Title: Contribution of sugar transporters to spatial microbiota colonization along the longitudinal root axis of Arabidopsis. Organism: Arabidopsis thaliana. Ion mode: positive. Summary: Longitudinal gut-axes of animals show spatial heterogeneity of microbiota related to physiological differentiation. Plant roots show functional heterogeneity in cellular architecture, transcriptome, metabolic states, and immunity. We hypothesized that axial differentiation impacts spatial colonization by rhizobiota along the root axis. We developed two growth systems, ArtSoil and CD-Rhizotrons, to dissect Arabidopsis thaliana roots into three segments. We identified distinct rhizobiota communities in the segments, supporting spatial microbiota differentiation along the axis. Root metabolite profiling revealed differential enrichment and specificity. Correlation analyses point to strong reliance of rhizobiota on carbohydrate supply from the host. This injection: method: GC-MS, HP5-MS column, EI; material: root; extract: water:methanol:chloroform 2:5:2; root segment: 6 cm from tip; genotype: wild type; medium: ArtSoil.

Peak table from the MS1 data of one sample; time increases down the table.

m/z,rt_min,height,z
343.021,23.62,4.1e3,-
267.000,23.62,5.3e3,-
127.021,23.64,2.9e3,-
192.988,23.66,4.5e3,-
328.017,23.66,3.1e3,-
207.154,23.69,3.1e3,-
343.026,23.69,3.3e3,-
482.379,23.73,9.5e3,1
254.010,23.73,5.5e3,-
61.009,23.73,4.6e3,-
173.127,23.74,2.4e4,-
155.083,23.74,1.6e4,-
97.098,23.74,1.5e4,1
134.103,23.74,1.0e4,-
247.234,23.74,9.7e3,1
303.293,23.74,8.6e3,1
214.163,23.74,8.3e3,-
229.187,23.74,7.9e3,1
92.058,23.74,7.1e3,-
367.324,23.74,6.7e3,-
169.097,23.74,6.2e3,-
197.125,23.74,6.1e3,-
234.225,23.74,4.9e3,-
183.111,23.74,4.3e3,-
156.086,23.74,4.3e3,-
253.186,23.74,4.2e3,-
221.219,23.74,4.1e3,-
181.098,23.74,4.0e3,-
484.391,23.74,4.0e3,-
235.233,23.74,3.9e3,1
182.105,23.74,3.6e3,-
370.347,23.74,3.3e3,1
291.205,23.74,3.3e3,-
99.114,23.74,3.0e3,-
403.031,23.74,2.8e3,-
213.157,23.74,2.6e4,-
67.052,23.74,2.5e4,1
120.089,23.74,2.5e4,-
149.127,23.74,2.4e4,1
217.188,23.74,2.0e4,1
123.113,23.74,1.8e4,-
203.173,23.74,1.7e4,1
146.103,23.74,1.7e4,-
157.096,23.74,1.6e4,-
85.099,23.74,1.6e4,1
175.142,23.74,1.5e4,1
177.158,23.74,1.5e4,1
148.118,23.74,1.4e4,-
215.172,23.74,1.4e4,-
355.323,23.74,1.3e4,-
201.157,23.74,1.3e4,1
189.158,23.74,1.3e4,1
199.142,23.74,1.3e4,-
329.309,23.74,1.1e4,1
171.111,23.74,1.1e4,-
106.073,23.74,1.1e4,-
185.127,23.74,1.1e4,-
132.088,23.74,1.0e4,-
354.317,23.74,1.0e4,-
259.234,23.74,1.0e4,1
122.103,23.74,1.0e4,-
261.249,23.74,9.8e3,1
108.088,23.74,9.6e3,-
137.128,23.74,9.5e3,1
162.133,23.74,9.3e3,-
245.218,23.74,9.0e3,1
187.142,23.74,9.0e3,-
144.087,23.74,8.9e3,-
174.133,23.74,8.3e3,-
368.332,23.74,8.3e3,1
191.173,23.74,7.8e3,1
115.052,23.74,7.3e3,-
94.073,23.74,7.2e3,-
228.179,23.74,7.1e3,-
227.172,23.74,7.0e3,-
118.073,23.74,6.9e3,-
273.248,23.74,6.7e3,-
287.264,23.74,6.7e3,-
283.233,23.74,6.4e3,-
136.118,23.74,6.1e3,-
395.354,23.74,6.0e3,-
274.256,23.74,6.0e3,-
125.128,23.74,5.9e3,-
231.203,23.74,5.9e3,1
288.271,23.74,5.5e3,-
151.143,23.74,5.5e3,-
302.286,23.74,5.3e3,-
205.188,23.74,4.8e3,-
233.218,23.74,4.8e3,-
345.250,23.74,4.5e3,-
165.158,23.74,4.4e3,1
128.058,23.74,4.3e3,-
103.052,23.74,4.2e3,-
207.204,23.74,4.2e3,-
186.132,23.74,4.1e3,-
216.177,23.74,3.9e3,-
343.020,23.74,3.7e3,-
116.058,23.74,3.6e3,-
196.120,23.74,3.5e3,-
179.173,23.74,3.4e3,-
141.067,23.74,3.3e3,-
254.193,23.74,3.0e3,-
269.217,23.74,2.9e3,-
485.397,23.74,2.8e3,-
117.066,23.74,2.0e4,-
71.084,23.74,2.0e4,1
83.083,23.74,1.6e4,-
111.113,23.74,1.2e4,1
158.103,23.74,8.0e3,-
241.187,23.74,6.3e3,-
200.148,23.74,6.1e3,-
172.118,23.74,5.4e3,-
142.073,23.74,4.1e3,-
353.309,23.74,3.9e3,-
101.039,23.74,3.5e3,-
204.175,23.74,3.5e3,-
301.278,23.74,3.4e3,-
195.110,23.74,3.3e3,-
219.202,23.74,3.2e3,-
339.293,23.74,3.2e3,-
257.215,23.74,3.1e3,-
139.144,23.74,3.0e3,-
193.188,23.74,3.0e3,-
343.026,23.75,3.6e3,-
192.988,23.76,4.6e3,-
329.022,23.77,2.9e3,-
192.991,23.81,3.6e3,-
328.023,23.82,3.3e3,-
488.424,23.83,3.2e3,1
473.403,23.83,3.2e3,1
216.179,23.83,2.9e3,-
217.084,23.83,6.2e3,-
215.172,23.83,4.9e3,-
192.988,23.83,4.2e3,-
328.019,23.86,2.8e3,-
255.007,23.90,3.3e3,-
192.988,23.90,3.9e3,-
327.022,23.91,9.0e3,1
218.195,23.93,3.5e3,1
346.075,23.97,3.1e3,-
225.036,23.98,3.0e3,-
207.154,24.01,2.8e3,-
343.023,24.01,3.6e3,-
328.017,24.01,3.0e3,-
329.022,24.03,3.0e3,1
328.023,24.03,3.2e3,-
207.154,24.08,2.9e3,-
328.019,24.10,3.0e3,-
343.023,24.11,3.5e3,-
266.998,24.14,5.7e3,-
217.083,24.15,5.0e3,-
192.990,24.17,4.0e3,-
328.023,24.17,3.1e3,-
403.030,24.18,2.9e3,-
217.086,24.19,5.3e3,-
343.026,24.19,3.7e3,-
217.082,24.20,4.8e3,-
327.016,24.23,8.4e3,-
484.392,24.23,4.9e3,1
217.085,24.25,5.4e3,-
192.990,24.26,3.9e3,-
176.981,24.27,3.4e3,-
192.988,24.31,4.1e3,-
328.022,24.36,3.2e3,-
329.022,24.43,2.9e3,-
327.016,24.47,9.0e3,-
355.059,24.49,1.9e4,1
69.029,24.49,4.0e3,-
429.075,24.49,1.8e4,1
230.107,24.49,9.6e3,-
157.063,24.49,7.1e3,-
266.999,24.49,7.0e3,-
231.098,24.49,4.7e3,-
203.084,24.49,4.6e3,-
332.148,24.49,4.1e3,-
415.026,24.49,4.1e3,-
333.154,24.49,4.1e3,1
295.095,24.49,4.1e3,-
259.105,24.49,3.5e3,-
345.125,24.49,3.4e3,-
191.085,24.49,2.3e4,1
319.147,24.49,1.8e4,1
221.078,24.49,1.7e4,1
103.054,24.49,1.3e4,1
129.032,24.49,1.2e4,-
189.070,24.49,1.1e4,-
450.196,24.49,1.1e4,-
133.010,24.49,9.6e3,-
257.094,24.49,8.4e3,1
503.091,24.49,6.7e3,1
143.050,24.49,5.4e3,-
229.101,24.49,5.0e3,-
215.085,24.49,5.0e3,-
291.117,24.49,4.6e3,-
343.017,24.49,4.6e3,-
347.136,24.49,4.1e3,1
130.067,24.49,4.0e3,-
317.130,24.49,3.9e3,-
363.320,24.49,3.2e3,-
331.145,24.50,1.1e4,-
